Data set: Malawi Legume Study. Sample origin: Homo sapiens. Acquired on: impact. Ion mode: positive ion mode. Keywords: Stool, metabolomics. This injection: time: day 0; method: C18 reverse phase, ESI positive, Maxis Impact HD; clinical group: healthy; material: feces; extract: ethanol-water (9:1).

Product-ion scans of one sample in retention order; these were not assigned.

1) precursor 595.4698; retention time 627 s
595.4681 / 1000; 327.2260 / 336; 313.2126 / 303; 226.9518 / 123; 362.9304 / 67; 314.2120 / 58; 328.2236 / 42; 158.9645 / 29;
264.2579 / 29; 575.5519 / 28; 592.9872 / 27; 325.2167 / 26; 265.2922 / 25; 576.5576 / 25; 329.2308 / 23; 592.5270 / 23;
430.9233 / 22; 169.0318 / 21; 574.5481 / 19; 328.1424 / 19; 222.9723 / 17; 551.8093 / 17

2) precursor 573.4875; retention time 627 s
573.4823 / 1000; 193.0951 / 118; 337.1050 / 118; 166.0591 / 97; 284.2971 / 97; 338.0863 / 87; 502.9789 / 84; 301.1998 / 81;
200.9500 / 78; 541.1967 / 75; 291.2235 / 72; 437.1816 / 72; 571.5137 / 72; 218.9186 / 69; 467.9775 / 65; 571.4715 / 65;
527.3417 / 62; 137.0586 / 59; 268.1592 / 59; 369.2483 / 59; 570.5619 / 59; 180.9820 / 56

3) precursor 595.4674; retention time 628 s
595.4650 / 1000; 313.2117 / 341; 327.2279 / 280; 226.9489 / 99; 325.2099 / 69; 328.2353 / 67; 158.9644 / 55; 314.2151 / 33;
264.2682 / 27; 294.9471 / 26; 593.5188 / 26; 362.9244 / 24; 593.3417 / 23; 328.1144 / 20; 574.5598 / 19; 254.0548 / 18;
373.3140 / 18; 456.9437 / 18; 592.3358 / 18; 327.1357 / 17; 368.2548 / 17; 430.9078 / 17

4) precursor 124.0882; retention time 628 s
124.0864 / 1000; 83.0607 / 10; 87.8617 / 10; 84.0451 / 8; 106.9057 / 7

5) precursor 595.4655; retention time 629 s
595.4620 / 1000; 327.2250 / 286; 226.9529 / 181; 313.2124 / 169; 262.2543 / 148; 325.2153 / 124; 158.9616 / 99; 294.9400 / 96;
263.9597 / 84; 315.2220 / 61; 574.5619 / 60; 164.0031 / 57; 550.9616 / 52; 323.1527 / 51; 430.9173 / 48; 413.9214 / 46;
90.9765 / 42; 462.2893 / 42; 101.0690 / 39; 304.1269 / 39; 231.0960 / 37; 313.0586 / 37

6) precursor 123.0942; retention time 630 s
123.0910 / 1000; 83.0622 / 440; 105.0640 / 77
